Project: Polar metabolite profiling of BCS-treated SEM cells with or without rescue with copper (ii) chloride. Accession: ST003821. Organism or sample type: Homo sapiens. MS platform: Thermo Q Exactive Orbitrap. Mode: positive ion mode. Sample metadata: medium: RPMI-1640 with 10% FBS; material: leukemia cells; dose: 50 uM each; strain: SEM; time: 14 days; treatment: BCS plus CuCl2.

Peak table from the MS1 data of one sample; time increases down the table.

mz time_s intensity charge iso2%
86.096 325 4.9e5 - -
350.986 325 2.3e5 - -
234.144 325 1.9e5 - -
153.066 325 1.3e5 - -
413.022 325 1.1e5 - -
383.215 325 1.0e5 - -
192.138 325 9.5e4 - -
165.996 325 9.3e4 - -
259.092 325 7.1e4 - -
90.108 327 4.9e5 - -
90.218 327 1.9e5 - -
459.974 327 1.2e5 - -
733.000 327 1.2e5 - -
117.070 327 9.8e4 - -
169.061 327 9.7e4 - -
226.159 327 8.1e4 - -
175.148 327 6.8e4 - -
818.921 327 6.7e4 - -
103.500 328 4.6e5 - -
187.071 328 2.2e5 - -
393.291 328 1.2e5 - -
103.999 328 7.5e4 - -
98.984 328 7.2e4 - -
810.051 330 2.5e5 - -
103.751 330 1.2e5 - -
123.117 330 1.1e5 - -
213.123 330 9.3e4 - -
338.342 330 7.9e4 - -
316.176 331 7.9e4 - -
159.076 332 1.8e5 - -
252.997 332 8.6e4 - -
401.986 334 1.3e5 - -
216.086 334 1.0e5 - -
413.927 335 1.8e5 - -
163.071 335 9.4e4 - -
133.099 335 7.1e4 - -
379.971 337 7.0e5 - -
140.107 337 1.5e5 - -
237.169 337 1.4e5 - -
810.073 337 9.8e4 - -
152.128 337 9.6e4 - -
301.088 337 6.9e4 - -
535.091 338 5.6e5 - -
413.959 338 5.2e5 - -
89.995 338 4.7e5 - -
380.963 338 3.8e5 - -
409.946 338 2.6e5 - -
193.090 338 1.0e5 - -
280.162 338 9.1e4 - -
90.547 338 8.9e4 - -
124.022 338 7.2e4 - -
417.996 340 5.3e5 1 -
414.227 340 1.0e5 - -
811.008 340 8.2e4 - -
141.123 340 7.3e4 - -
392.983 341 2.2e5 - -
396.978 343 6.6e5 1 -
395.993 343 1.6e5 - -
428.020 344 2.4e5 - -
814.970 344 2.3e5 - -
90.218 344 1.6e5 - -
90.219 344 7.9e4 - -
83.060 346 2.1e5 - -
409.938 346 2.0e5 - -
418.131 346 1.8e5 - -
180.146 347 8.7e4 - -
215.066 350 2.8e5 - -
309.126 350 2.0e5 - -
123.055 350 2.0e5 - -
245.065 350 1.6e5 - -
415.078 350 1.3e5 - -
381.170 350 1.1e5 - -
226.159 350 7.8e4 - -
610.178 350 7.6e4 - -
199.983 351 5.0e5 - -
213.087 351 3.9e5 - -
403.004 351 3.5e5 - -
869.937 351 2.7e5 - -
271.038 351 2.1e5 - -
106.086 351 1.5e5 - -
168.065 351 1.5e5 - -
445.176 351 1.5e5 - -
262.092 351 1.4e5 - -
199.108 351 1.3e5 - -
127.050 351 1.3e5 - -
230.066 351 1.2e5 - -
352.320 351 1.1e5 - -
140.107 351 9.9e4 - -
199.071 351 9.7e4 - -
403.117 351 9.2e4 - -
158.118 353 8.4e5 - -
280.102 353 4.6e5 - -
178.050 353 3.5e5 - -
631.799 353 3.3e5 - -
227.055 353 2.9e5 - -
382.999 353 2.9e5 - -
672.827 353 1.9e5 - -
353.005 353 1.9e5 - -
174.076 353 1.8e5 - -
492.985 353 1.8e5 - -
378.102 353 1.5e5 - -
778.964 353 9.9e4 - -
413.021 353 9.4e4 - -
151.039 353 8.5e4 - -
734.001 353 7.6e4 - -
243.050 354 7.2e5 1 -
301.048 354 5.7e5 - -
119.083 354 3.3e5 - -
348.993 354 3.1e5 - -
273.108 354 2.9e5 - -
346.978 354 2.7e5 - -
350.002 354 2.6e5 - -
122.006 354 1.3e5 - -
132.096 354 1.3e5 - -
381.991 354 1.3e5 - -
227.139 354 1.2e5 - -
90.546 354 1.2e5 - -
237.170 354 1.1e5 - -
280.162 354 1.1e5 - -
228.232 354 1.0e5 - -
419.112 354 8.8e4 - -
219.174 354 8.6e4 - -
153.066 354 7.4e4 - -
117.070 354 7.1e4 - -
352.018 356 6.3e5 - -
88.112 356 6.0e5 - -
153.042 356 3.5e5 - -
209.092 356 1.9e5 - -
382.015 356 1.6e5 - -
140.016 356 1.4e5 - -
141.091 356 1.2e5 - -
227.103 356 1.2e5 - -
253.155 356 1.1e5 - -
320.999 356 9.5e4 - -
320.023 356 9.1e4 - -
113.023 356 7.9e4 - -
186.149 356 7.9e4 - -
140.034 356 7.7e4 - -
192.066 356 7.2e4 - -
181.122 356 7.1e4 - -
83.060 357 2.5e5 - -
680.474 357 2.4e5 - -
223.060 357 2.2e5 - -
185.044 357 2.2e5 - -
448.232 357 1.3e5 - -
137.023 357 1.3e5 - -
400.242 357 1.2e5 - -
239.128 357 1.2e5 - -
396.197 357 1.1e5 - -
761.580 357 1.1e5 - -
157.049 357 1.1e5 - -
136.105 357 9.8e4 - -
131.082 357 9.3e4 - -
274.274 357 7.4e4 - -
132.097 359 3.4e5 - -
231.097 359 3.3e5 - -
263.076 359 2.3e5 - -
139.124 359 1.9e5 - -
363.027 359 1.3e5 - -
150.001 359 1.3e5 - -
112.076 359 1.2e5 - -
786.593 359 1.2e5 - -
286.098 359 1.2e5 - -
118.094 359 1.1e5 - -
116.071 359 1.0e5 - -
240.142 359 9.6e4 - -
350.156 359 9.5e4 - -
233.175 359 8.8e4 - -
312.126 359 8.7e4 - -
73.065 359 8.1e4 - -
215.102 359 7.8e4 - -
354.012 359 7.3e4 - -
760.953 359 6.7e4 - -
319.019 360 6.9e5 - -
732.999 360 2.4e5 - -
118.092 360 2.3e5 - -
188.092 360 1.8e5 - -
212.091 360 1.7e5 - -
569.171 360 1.4e5 - -
362.156 360 9.9e4 - -
271.095 360 9.7e4 - -
311.179 360 9.1e4 - -
119.092 360 8.8e4 - -
226.071 360 8.3e4 - -
493.980 360 7.8e4 - -
314.146 360 7.5e4 - -
169.019 360 7.3e4 - -
119.083 362 2.0e5 - -
127.073 362 1.7e5 - -
214.180 362 1.5e5 - -
818.927 362 1.4e5 - -
200.165 362 1.1e5 - -
136.076 362 1.0e5 - -
336.325 362 9.4e4 - -
212.085 362 9.1e4 - -
217.107 362 7.3e4 - -
137.096 362 7.2e4 - -
162.076 363 5.3e5 - -
788.610 363 2.6e5 1 -
72.044 363 2.6e5 - -
663.451 363 2.5e5 1 -
91.107 363 2.3e5 - -
124.087 363 2.2e5 - -
760.577 363 1.9e5 - -
219.057 363 1.9e5 - -
182.190 363 1.6e5 - -
461.206 363 1.4e5 - -
74.087 363 1.3e5 - -
193.159 363 1.3e5 - -
393.290 363 1.3e5 - -
211.169 363 1.3e5 - -
249.185 363 1.0e5 - -
484.253 363 8.6e4 - -
112.039 363 8.0e4 - -
256.175 363 8.0e4 - -
172.141 363 7.2e4 - -
353.166 365 5.4e5 - -
229.199 365 2.2e5 - -
173.128 365 1.3e5 - -
180.146 365 1.2e5 - -
212.165 365 1.1e5 - -
270.115 365 9.8e4 - -
177.055 365 9.7e4 - -
370.232 365 8.6e4 - -
299.073 365 8.2e4 - -
195.088 365 7.1e4 - -
257.150 365 6.7e4 - -
420.955 366 7.1e5 1 -
173.044 366 4.9e5 - -
138.122 366 1.9e5 - -
383.216 366 1.8e5 - -
133.099 366 1.7e5 - -
496.938 366 1.7e5 - -
133.072 366 1.5e5 - -
168.090 366 1.3e5 - -
254.084 366 1.2e5 - -
339.035 366 1.1e5 - -
175.090 366 1.0e5 - -
209.154 366 1.0e5 - -
522.251 366 9.4e4 - -
116.143 366 6.9e4 - -
283.038 366 6.7e4 - -
155.034 367 4.5e5 - -
486.026 367 3.8e5 - -
132.097 367 3.3e5 - -
90.547 367 1.9e5 - -
194.085 367 1.8e5 - -
301.089 367 9.3e4 - -
517.041 367 8.8e4 - -
401.186 367 7.1e4 - -
358.367 369 1.9e5 - -
502.243 369 1.6e5 - -
234.149 369 1.1e5 - -
139.049 369 1.0e5 - -
230.175 369 1.0e5 - -
214.099 369 9.8e4 - -
212.087 369 9.5e4 - -
123.092 369 8.4e4 - -
228.123 369 7.7e4 - -
374.143 370 3.1e5 - -
830.903 370 1.7e5 - -
198.149 370 1.1e5 - -
250.988 370 9.3e4 - -
204.058 370 9.0e4 - -
316.176 370 8.3e4 - -
172.170 370 8.2e4 - -
109.101 370 7.5e4 - -
158.081 370 7.1e4 - -
235.154 370 6.9e4 - -
337.012 370 6.9e4 - -
356.166 370 6.7e4 - -
516.037 372 3.6e5 - -
134.118 372 2.8e5 - -
381.160 372 1.8e5 - -
117.091 372 1.5e5 - -
404.981 372 1.4e5 - -
79.021 372 1.2e5 - -
216.087 372 1.2e5 - -
80.049 372 1.1e5 - -
115.075 372 1.1e5 - -
245.194 372 9.9e4 - -
276.195 372 9.6e4 - -
208.170 372 9.3e4 - -
139.075 372 8.5e4 - -
98.984 372 7.5e4 - -
123.117 372 7.2e4 - -
102.091 372 7.2e4 - -
595.956 372 6.5e4 - -
84.044 373 1.8e5 - -
138.076 373 1.5e5 - -
506.256 373 1.5e5 - -
681.477 373 1.2e5 - -
304.102 373 1.0e5 - -
326.105 373 9.6e4 - -
113.023 373 6.9e4 - -
290.269 375 1.3e5 - -
198.185 375 1.1e5 - -
282.116 375 1.0e5 - -
107.070 375 8.7e4 - -
169.122 375 7.7e4 - -
202.144 375 7.2e4 - -
294.205 375 6.4e4 - -
134.081 375 6.4e4 - -
143.082 376 2.1e5 - -
198.076 376 8.3e4 - -
226.159 376 7.1e4 - -
159.113 376 6.5e4 - -
338.341 376 6.2e4 - -
119.082 378 3.0e5 - -
216.196 378 8.2e4 - -
441.003 378 6.8e4 - -
183.076 379 1.0e5 - -
334.112 379 9.1e4 - -
94.065 379 7.2e4 - -
125.096 379 6.7e4 - -
630.045 381 5.9e5 1 -
201.087 381 5.4e5 - -
130.159 381 3.3e5 - -
227.183 381 1.4e5 - -
204.106 381 9.4e4 - -
181.122 381 7.7e4 - -
288.107 381 6.6e4 - -
192.138 382 1.4e5 - -
452.321 382 1.3e5 - -
168.123 382 1.2e5 - -
185.165 382 1.1e5 - -
327.077 382 1.0e5 - -
123.040 382 9.0e4 - -
836.907 384 4.8e5 1 26
852.881 384 1.5e5 - -
313.175 384 1.2e5 - -
150.052 384 9.6e4 - -
151.057 384 9.1e4 - -
646.020 384 8.7e4 - -
189.123 384 8.3e4 - -
279.093 384 7.0e4 - -
101.071 384 6.8e4 - -
156.067 385 3.1e5 - -
156.066 385 2.0e5 - -
370.118 385 1.3e5 - -
601.068 385 9.2e4 - -
138.043 385 8.1e4 - -
229.082 385 6.6e4 - -
104.053 387 7.5e5 - -
140.044 387 5.1e5 - -
137.045 387 4.8e5 - -
118.065 387 2.3e5 - -
159.092 387 2.1e5 - -
155.075 387 2.1e5 - -
302.243 387 2.0e5 - -
260.113 387 1.7e5 - -
386.162 387 1.3e5 - -
286.248 387 1.2e5 - -
412.388 387 1.2e5 - -
210.100 387 1.1e5 - -
477.367 387 1.0e5 - -
462.361 387 9.5e4 - -
139.988 387 8.7e4 - -
503.230 387 8.5e4 - -
157.064 387 6.8e4 - -
189.087 388 2.8e5 - -
107.065 388 1.8e5 - -
441.269 388 1.3e5 - -
398.113 388 1.3e5 - -
632.042 388 1.0e5 - -
513.085 388 8.1e4 - -
217.107 388 7.5e4 - -
330.008 388 7.4e4 - -
157.071 390 2.6e5 - -
449.336 390 1.5e5 - -
108.060 390 9.3e4 - -
87.104 390 8.5e4 - -
111.059 390 8.2e4 - -
326.105 390 8.1e4 - -
146.060 391 3.5e5 - -
250.051 391 2.7e5 - -
144.081 391 2.1e5 - -
138.054 391 1.7e5 - -
440.942 391 1.6e5 - -
132.081 391 1.6e5 - -
207.018 391 1.2e5 - -
308.117 391 9.7e4 - -
151.058 391 8.6e4 - -
853.883 391 7.5e4 - -
293.195 391 6.5e4 - -
435.218 392 1.2e5 - -
170.060 392 7.7e4 - -
170.117 394 1.8e5 - -
157.079 394 1.2e5 - -
157.097 394 6.5e4 - -
459.974 394 6.3e4 - -
462.146 395 6.3e4 - -
461.358 397 3.3e5 - -
722.505 397 2.7e5 - -
438.220 397 1.9e5 - -
445.382 397 1.7e5 - -
428.383 397 1.1e5 - -
115.123 397 8.9e4 - -
186.124 397 8.0e4 - -
410.372 397 7.1e4 - -
